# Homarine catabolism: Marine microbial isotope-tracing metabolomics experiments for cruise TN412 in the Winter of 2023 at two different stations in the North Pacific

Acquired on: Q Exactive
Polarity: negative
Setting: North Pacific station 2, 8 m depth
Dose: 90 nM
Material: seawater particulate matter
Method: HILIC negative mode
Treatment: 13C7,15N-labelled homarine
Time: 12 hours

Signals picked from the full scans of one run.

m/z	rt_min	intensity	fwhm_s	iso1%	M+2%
173.046	3.20	1.3e5	18	-	-
185.083	3.20	1.3e5	22	-	-
210.078	3.20	1.3e5	17	-	-
119.024	3.20	1.2e5	17	-	-
142.040	3.20	1.2e5	14	-	-
158.046	3.20	1.2e5	11	-	-
115.029	3.20	1.1e5	6	-	-
243.100	3.20	9.9e4	12	-	-
117.020	3.20	9.8e4	13	-	-
79.029	3.20	9.6e4	18	-	-
196.062	3.20	8.5e4	11	-	-
76.003	3.20	8.4e4	17	-	-
169.051	3.20	7.9e4	12	-	-
188.094	3.20	7.7e4	8	-	-
241.084	3.20	7.4e4	14	-	-
211.074	3.20	7.2e4	10	-	-
147.030	3.20	6.9e4	18	-	-
239.105	3.20	6.8e4	11	-	-
199.073	3.20	6.6e4	21	-	-
191.057	3.20	6.2e4	17	-	-
73.016	3.20	5.4e4	18	-	-
119.048	3.20	5.2e4	28	-	-
96.044	3.20	5.2e4	31	-	-
215.105	3.20	4.7e4	10	-	-
214.109	3.20	4.4e4	17	-	-
224.094	3.20	4.4e4	26	-	-
189.089	3.20	4.2e4	19	-	-
110.035	3.22	4.5e5	13	-	-
159.067	3.22	4.4e5	17	-	-
111.055	3.22	4.3e5	13	-	-
186.078	3.22	3.9e5	12	-	-
96.056	3.22	3.7e5	12	-	-
177.078	3.22	3.3e5	13	-	-
175.062	3.22	2.9e5	17	-	-
134.071	3.22	2.6e5	15	-	-
108.056	3.22	2.6e5	5	-	-
189.078	3.22	2.5e5	17	-	-
116.024	3.22	2.5e5	10	-	-
67.029	3.22	2.4e5	15	-	-
161.083	3.22	2.4e5	14	-	-
76.987	3.22	2.1e5	10	-	-
99.019	3.22	1.7e5	13	-	-
135.055	3.22	1.6e5	12	-	-
146.035	3.22	1.6e5	13	-	-
200.094	3.22	1.5e5	15	-	-
216.089	3.22	1.5e5	15	-	-
174.078	3.22	1.4e5	17	-	-
187.062	3.22	1.4e5	19	-	-
95.060	3.22	1.2e5	11	-	-
165.077	3.22	1.2e5	18	-	-
201.078	3.22	1.2e5	10	-	-
104.024	3.22	1.2e5	13	-	-
137.035	3.22	1.1e5	13	-	-
191.093	3.22	1.1e5	14	-	-
138.030	3.22	1.1e5	19	-	-
140.046	3.22	1.0e5	16	-	-
203.093	3.22	1.0e5	6	-	-
151.062	3.22	1.0e5	5	-	-
137.046	3.22	9.9e4	17	-	-
188.057	3.22	9.7e4	17	-	-
204.089	3.22	9.6e4	15	-	-
135.030	3.22	9.5e4	14	-	-
127.050	3.22	9.2e4	19	-	-
176.082	3.22	8.7e4	10	-	-
122.071	3.22	8.7e4	21	-	-
155.035	3.22	7.9e4	7	-	-
93.045	3.22	7.8e4	17	-	-
176.057	3.22	7.4e4	17	-	-
146.046	3.22	6.6e4	10	-	-
178.073	3.22	6.3e4	10	-	-
139.062	3.22	5.7e4	12	-	-
199.062	3.22	5.2e4	10	-	-
137.071	3.22	5.0e4	6	-	-
64.005	3.22	4.8e4	7	-	-
101.023	3.22	4.7e4	19	-	-
242.105	3.22	4.5e4	4	-	-
114.935	3.23	5.7e4	6	-	-
209.045	3.26	8.8e4	9	-	-
61.017	3.28	4.3e5	8	-	-
114.935	3.30	6.2e4	9	-	-
146.024	3.30	4.3e4	56	-	-
127.003	3.31	4.8e4	17	-	-
117.055	3.36	4.2e4	11	-	-
61.115	3.37	1.7e5	11	-	-
337.906	3.39	8.1e4	22	-	-
612.797	3.39	6.0e4	37	-	-
95.975	3.40	5.1e4	169	-	-
182.012	3.42	7.6e4	27	-	-
61.027	3.42	5.6e4	26	-	-
211.912	3.45	8.3e4	17	-	-
212.235	3.45	4.5e4	9	-	-
72.008	3.45	4.4e4	36	-	-
61.017	3.46	3.1e5	19	-	-
122.035	3.46	1.8e5	4	-	-
124.051	3.46	1.7e5	4	-	-
107.049	3.48	4.1e4	34	-	-
311.169	3.48	4.1e4	47	-	-
61.001	3.49	1.4e5	6	-	-
114.935	3.56	5.8e4	20	-	-
214.080	3.62	1.5e5	93	-	-
196.910	3.65	6.4e4	12	-	-
94.040	3.69	4.7e4	10	-	-
293.176	3.71	6.0e4	22	-	-
268.925	3.71	5.1e4	20	-	-
61.001	3.73	2.5e5	9	-	-
76.987	3.73	1.6e5	6	-	-
104.024	3.73	5.7e4	10	-	-
98.035	3.73	5.4e4	12	-	-
108.039	3.73	5.2e4	25	-	-
61.017	3.74	3.0e5	4	-	-
272.019	3.77	4.7e4	109	-	-
79.029	3.77	4.3e4	10	-	-
148.062	3.82	4.6e4	29	-	-
127.050	3.82	4.2e4	11	-	-
118.040	3.83	2.3e5	15	-	-
134.046	3.83	7.0e4	16	-	-
212.235	3.83	6.8e4	11	-	-
225.089	3.83	5.7e4	24	-	-
117.045	3.83	5.4e4	22	-	-
129.055	3.83	5.3e4	23	-	-
300.979	3.83	4.8e4	7	-	-
210.078	3.83	4.1e4	13	-	-
116.927	3.86	3.5e5	14	-	-
377.983	3.91	5.4e4	62	-	-
114.935	3.93	5.6e4	12	-	-
116.927	3.96	3.8e5	21	-	-
87.044	3.96	3.3e5	66	-	-
96.008	3.99	4.2e4	21	-	-
160.062	4.00	5.4e4	24	-	-
134.046	4.02	6.3e4	5	-	-
79.029	4.02	5.3e4	8	-	-
93.045	4.03	9.6e4	38	-	-
104.024	4.03	5.7e4	11	-	-
200.094	4.03	5.2e4	10	-	-
122.966	4.06	3.1e5	103	-	-
61.017	4.06	3.0e5	7	-	-
300.979	4.06	6.9e4	8	-	-
91.021	4.14	2.5e5	50	-	-
238.128	4.16	4.4e4	110	-	-
146.024	4.16	4.2e4	29	-	-
137.035	4.19	1.3e5	36	-	-
111.055	4.20	2.2e5	6	-	-
188.057	4.20	4.7e4	6	-	-
237.089	4.20	4.7e4	17	-	-
147.030	4.20	4.3e4	17	-	-
105.045	4.22	3.9e5	15	-	-
61.027	4.22	7.9e4	52	-	-
61.036	4.22	6.4e4	10	-	-
155.035	4.22	5.3e4	27	-	-
212.236	4.23	4.4e4	9	-	-
96.056	4.25	1.5e5	14	-	-
179.057	4.25	4.1e4	18	-	-
144.056	4.26	1.4e5	9	-	-
114.935	4.28	5.5e4	13	-	-
72.008	4.29	5.6e4	47	-	-
164.046	4.29	4.8e4	7	-	-
133.051	4.33	3.4e5	13	-	-
114.935	4.34	4.2e4	5	-	-
160.972	4.36	4.6e4	6	-	-
89.013	4.37	1.4e5	14	-	-
158.046	4.37	8.5e4	20	-	-
188.057	4.37	7.1e4	5	-	-
134.059	4.37	7.0e4	5	-	-
176.082	4.37	6.8e4	18	-	-
108.044	4.37	5.8e4	5	-	-
147.055	4.37	5.4e4	5	-	-
117.020	4.39	5.8e4	28	-	-
125.071	4.39	5.2e4	19	-	-
61.005	4.39	4.5e4	17	-	-
211.278	4.39	4.4e4	35	-	-
110.975	4.40	9.7e4	14	-	-
94.040	4.40	6.8e4	21	-	-
139.050	4.40	6.1e4	47	-	-
72.992	4.40	4.7e4	5	-	-
112.051	4.40	4.5e4	18	-	-
191.057	4.40	4.2e4	29	-	-
61.027	4.42	7.2e4	13	-	-
194.905	4.42	4.7e4	48	-	-
144.056	4.45	2.0e5	11	-	-
202.073	4.45	1.1e5	15	-	-
117.045	4.45	7.2e4	26	-	-
151.062	4.45	6.1e4	40	-	-
193.073	4.45	5.6e4	10	-	-
227.105	4.45	5.6e4	9	-	-
224.094	4.45	4.6e4	16	-	-
61.017	4.46	4.5e5	17	-	-
118.040	4.46	4.4e5	5	-	-
82.029	4.46	4.3e5	32	-	-
131.035	4.46	3.9e5	20	-	-
163.062	4.46	3.7e5	20	-	-
150.066	4.46	3.6e5	19	-	-
171.067	4.46	3.4e5	19	-	-
147.067	4.46	3.3e5	20	-	-
122.035	4.46	3.3e5	13	-	-
159.067	4.46	3.1e5	19	-	-
96.056	4.46	3.1e5	7	-	-
138.066	4.46	3.0e5	10	-	-
95.024	4.46	2.7e5	14	-	-
107.024	4.46	2.6e5	11	-	-
186.078	4.46	2.4e5	13	-	-
